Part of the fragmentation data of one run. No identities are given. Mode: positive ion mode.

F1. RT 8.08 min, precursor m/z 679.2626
#1 (365.1423, 100)
#2 (337.1106, 45)
#3 (366.1453, 21)
#4 (338.1152, 10)
#5 (677.4886, 8)

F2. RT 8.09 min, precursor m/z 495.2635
#1 (441.2153, 100)
#2 (133.0889, 100)
#3 (89.0618, 79)
#4 (495.2634, 70)
#5 (493.3383, 67)
#6 (365.1990, 48)
#7 (385.1521, 39)
#8 (177.1162, 37)
#9 (283.1804, 28)
#10 (393.1984, 24)
#11 (442.2188, 23)
#12 (429.3432, 22)
#13 (493.2878, 16)
#14 (239.1534, 14)

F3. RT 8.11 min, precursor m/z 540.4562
#1 (133.0888, 100)
#2 (89.0620, 95)
#3 (523.4264, 31)
#4 (537.3527, 29)
#5 (537.3217, 25)
#6 (538.3487, 23)
#7 (85.1032, 21)
#8 (285.2824, 19)
#9 (99.1204, 18)
#10 (327.2080, 18)
#11 (524.4313, 17)

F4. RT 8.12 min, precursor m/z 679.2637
#1 (365.1420, 100)
#2 (337.1107, 49)
#3 (366.1464, 22)
#4 (338.1134, 12)
#5 (677.4923, 6)
#6 (367.1514, 4)

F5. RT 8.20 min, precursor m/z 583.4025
#1 (583.4041, 100)
#2 (262.9992, 77)
#3 (235.0040, 39)
#4 (180.9935, 35)
#5 (264.0030, 29)
#6 (244.9883, 16)
#7 (319.0656, 13)
#8 (162.9810, 13)
#9 (152.9971, 11)
#10 (236.0099, 10)
#11 (320.0684, 9)
#12 (265.0080, 8)
#13 (199.0031, 8)
#14 (581.4100, 8)

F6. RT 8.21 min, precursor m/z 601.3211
#1 (601.3214, 100)
#2 (315.1026, 38)
#3 (545.2579, 17)
#4 (527.2471, 17)
#5 (259.0392, 13)
#6 (499.2515, 11)
#7 (179.0711, 10)
#8 (471.1832, 10)
#9 (316.1067, 5)
#10 (501.2673, 4)
#11 (528.2519, 4)
#12 (546.2617, 4)
#13 (443.1887, 4)
#14 (500.2542, 3)

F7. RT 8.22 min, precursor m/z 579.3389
#1 (262.9997, 100)
#2 (180.9933, 43)
#3 (235.0045, 37)
#4 (244.9893, 18)
#5 (319.0634, 16)
#6 (199.0038, 9)
#7 (264.0036, 9)
#8 (237.0565, 8)
#9 (219.0091, 8)
#10 (449.2014, 7)
#11 (216.9933, 7)
#12 (152.9969, 7)
#13 (162.9823, 6)
#14 (393.1385, 6)

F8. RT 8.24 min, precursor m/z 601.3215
#1 (601.3210, 100)
#2 (315.1026, 39)
#3 (545.2571, 16)
#4 (259.0389, 15)
#5 (527.2464, 15)
#6 (179.0710, 14)
#7 (499.2520, 11)
#8 (471.1839, 9)
#9 (316.1060, 5)
#10 (546.2607, 4)
#11 (528.2499, 4)
#12 (501.2657, 4)
#13 (443.1878, 4)
#14 (500.2562, 3)

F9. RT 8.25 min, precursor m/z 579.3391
#1 (262.9997, 100)
#2 (180.9928, 47)
#3 (235.0042, 34)
#4 (244.9889, 19)
#5 (319.0635, 14)
#6 (199.0038, 9)
#7 (264.0031, 9)
#8 (237.0562, 9)
#9 (219.0085, 8)
#10 (216.9931, 8)
#11 (162.9824, 8)
#12 (152.9976, 7)
#13 (449.2021, 7)
#14 (393.1376, 5)

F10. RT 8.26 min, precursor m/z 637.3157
#1 (581.2515, 100)
#2 (637.3156, 47)
#3 (393.0921, 34)
#4 (582.2548, 32)
#5 (525.1881, 28)
#6 (337.0285, 22)
#7 (526.1908, 7)
#8 (583.2596, 6)
#9 (394.0958, 6)
#10 (147.1189, 5)
#11 (325.2047, 5)
#12 (469.1222, 4)
#13 (239.0503, 4)
#14 (337.1097, 4)

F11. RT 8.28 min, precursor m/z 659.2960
#1 (659.2987, 100)
#2 (657.4658, 14)
#3 (601.3181, 2)
#4 (639.3129, 2)
#5 (315.1000, 2)
#6 (337.1154, 2)
#7 (583.2522, 1)
#8 (109.1037, 1)
#9 (656.4605, 1)
#10 (581.2567, 1)
#11 (602.3350, 1)
#12 (640.3271, 1)
#13 (582.2558, 1)
#14 (584.2554, 1)

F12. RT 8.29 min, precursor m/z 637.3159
#1 (581.2522, 100)
#2 (637.3149, 39)
#3 (393.0926, 34)
#4 (525.1884, 31)
#5 (582.2557, 31)
#6 (337.0288, 27)
#7 (526.1913, 11)
#8 (147.1204, 9)
#9 (583.2589, 6)
#10 (394.0972, 6)
#11 (469.1249, 6)
#12 (338.0342, 4)
#13 (325.2048, 3)
#14 (295.1139, 3)

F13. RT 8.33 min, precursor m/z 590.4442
#1 (379.2145, 100)
#2 (397.2276, 90)
#3 (175.1352, 59)
#4 (117.0931, 55)
#5 (587.4016, 50)
#6 (143.0360, 48)
#7 (533.2537, 39)
#8 (411.3634, 38)
#9 (108.0875, 37)
#10 (588.4066, 31)
#11 (323.1529, 28)
#12 (590.4438, 28)
#13 (233.1761, 28)
#14 (380.2216, 27)

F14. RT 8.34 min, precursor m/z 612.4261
#1 (612.4243, 100)
#2 (283.2664, 5)
#3 (315.1006, 5)
#4 (609.3428, 4)
#5 (317.1747, 4)
#6 (609.4047, 4)
#7 (180.9910, 3)
#8 (269.1415, 3)
#9 (175.1373, 3)
#10 (389.1765, 2)
#11 (117.0937, 2)
#12 (505.3377, 2)
#13 (179.0669, 2)
#14 (337.1071, 2)

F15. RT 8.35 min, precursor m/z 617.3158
#1 (617.3155, 100)
#2 (540.0135, 84)
#3 (477.9956, 33)
#4 (558.0240, 31)
#5 (315.1021, 24)
#6 (269.1400, 21)
#7 (476.0013, 18)
#8 (455.9942, 18)
#9 (393.9760, 17)
#10 (259.0383, 16)
#11 (415.9824, 13)
#12 (413.9839, 11)
#13 (389.1753, 11)
#14 (179.0717, 10)

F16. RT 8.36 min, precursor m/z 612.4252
#1 (612.4257, 100)
#2 (180.9920, 4)
#3 (315.1006, 4)
#4 (283.2656, 3)
#5 (609.4164, 3)
#6 (269.1406, 3)
#7 (317.1776, 3)
#8 (117.0930, 3)
#9 (609.3415, 3)
#10 (610.3508, 2)
#11 (259.0374, 2)
#12 (417.2408, 2)
#13 (561.2536, 2)
#14 (609.9166, 2)

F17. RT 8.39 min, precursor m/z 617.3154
#1 (617.3149, 100)
#2 (540.0132, 72)
#3 (315.1006, 30)
#4 (558.0267, 25)
#5 (269.1410, 22)
#6 (477.9969, 20)
#7 (389.1754, 15)
#8 (476.0015, 15)
#9 (393.9757, 15)
#10 (259.0381, 14)
#11 (455.9933, 13)
#12 (561.2516, 11)
#13 (415.9775, 9)
#14 (615.4346, 9)

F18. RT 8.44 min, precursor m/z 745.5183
#1 (745.5195, 100)
#2 (310.2863, 3)
#3 (311.2904, 2)
#4 (184.0773, 1)
#5 (309.2836, 1)
#6 (743.5291, 1)
#7 (742.5175, 1)
#8 (743.4678, 1)
#9 (133.0861, 1)
#10 (338.1109, 1)
#11 (337.1082, 1)
#12 (429.4061, 1)

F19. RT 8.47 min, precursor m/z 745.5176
#1 (745.5182, 100)
#2 (184.0762, 7)
#3 (743.4742, 3)
#4 (743.5256, 3)
#5 (310.2851, 2)
#6 (337.1098, 2)
#7 (309.2803, 2)
#8 (365.1422, 2)
#9 (742.4955, 1)

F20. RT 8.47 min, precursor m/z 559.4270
#1 (559.4256, 100)
#2 (557.3978, 5)
#3 (557.4597, 2)
#4 (133.0893, 2)
#5 (325.2002, 2)
#6 (556.3832, 2)
#7 (337.1146, 2)

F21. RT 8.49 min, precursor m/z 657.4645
#1 (657.4642, 100)
#2 (655.4464, 2)
#3 (309.2872, 1)
#4 (337.1084, 1)
#5 (338.1001, 1)
#6 (310.2831, 1)
#7 (611.4157, 1)
#8 (340.1165, 1)
#9 (311.2883, 1)
#10 (654.4258, 1)

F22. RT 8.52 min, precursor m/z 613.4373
#1 (613.4362, 100)
#2 (611.4174, 15)
#3 (611.9169, 11)
#4 (317.1764, 5)
#5 (610.4097, 1)
#6 (610.3392, 1)
#7 (427.3574, 1)
#8 (337.1063, 1)
#9 (310.2850, 1)
#10 (311.2908, 1)
#11 (319.1930, 1)
#12 (133.0892, 1)
#13 (177.1124, 1)
#14 (125.0975, 1)

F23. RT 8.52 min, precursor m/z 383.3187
#1 (383.3172, 100)
#2 (381.3367, 11)
#3 (338.3451, 6)
#4 (381.1334, 4)
#5 (363.3256, 4)

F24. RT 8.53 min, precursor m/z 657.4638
#1 (657.4644, 100)
#2 (655.4335, 3)
#3 (339.1187, 3)
#4 (338.1060, 3)
#5 (133.0879, 2)
#6 (337.1117, 2)

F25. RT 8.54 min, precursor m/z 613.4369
#1 (613.4366, 100)
#2 (611.4178, 21)
#3 (611.9197, 13)
#4 (317.1761, 10)
#5 (611.8414, 2)
#6 (133.0885, 2)
#7 (309.2867, 1)
#8 (319.2053, 1)
#9 (337.1088, 1)

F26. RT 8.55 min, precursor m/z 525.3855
#1 (525.3825, 100)
#2 (523.3664, 20)
#3 (211.0941, 3)
#4 (313.2719, 2)
#5 (523.6065, 2)
#6 (337.1014, 2)
#7 (212.1013, 2)

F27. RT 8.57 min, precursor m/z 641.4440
#1 (641.4449, 100)
#2 (325.2024, 7)
#3 (337.1093, 6)
#4 (117.0924, 3)
#5 (297.2813, 2)
#6 (638.4404, 2)
#7 (639.4608, 2)
#8 (639.4127, 2)
#9 (175.1380, 2)
#10 (326.2077, 2)
#11 (338.1104, 1)
#12 (233.1795, 1)
#13 (447.3004, 1)
#14 (505.3479, 1)

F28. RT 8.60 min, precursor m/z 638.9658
#1 (325.2034, 100)
#2 (337.1078, 69)
#3 (117.0932, 41)
#4 (175.1349, 34)
#5 (389.2575, 26)
#6 (313.2028, 24)
#7 (186.1281, 24)
#8 (621.4252, 24)
#9 (637.4646, 21)
#10 (636.4850, 19)
#11 (635.4705, 19)
#12 (637.3706, 18)
#13 (505.3433, 18)
#14 (233.1768, 17)

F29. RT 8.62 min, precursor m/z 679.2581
#1 (365.1411, 100)
#2 (337.1097, 49)
#3 (366.1449, 21)
#4 (338.1137, 9)
#5 (367.1464, 3)

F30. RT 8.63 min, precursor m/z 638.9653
#1 (325.2042, 100)
#2 (337.1073, 71)
#3 (117.0922, 40)
#4 (505.3407, 33)
#5 (326.2061, 23)
#6 (175.1364, 23)
#7 (313.2003, 21)
#8 (389.2497, 18)
#9 (157.1263, 16)
#10 (637.4579, 16)
#11 (157.1034, 16)
#12 (621.4225, 16)
#13 (115.0773, 14)
#14 (331.2130, 14)

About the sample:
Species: Homo sapiens
Mass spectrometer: maXis
Study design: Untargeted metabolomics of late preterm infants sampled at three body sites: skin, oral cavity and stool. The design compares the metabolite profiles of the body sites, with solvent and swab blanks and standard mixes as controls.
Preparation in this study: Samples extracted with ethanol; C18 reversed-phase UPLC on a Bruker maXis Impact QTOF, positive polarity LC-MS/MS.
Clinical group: healthy late preterm infant
Method: C18 RP-UPLC maXis Impact positive mode
Material: oral cavity swab
Tags: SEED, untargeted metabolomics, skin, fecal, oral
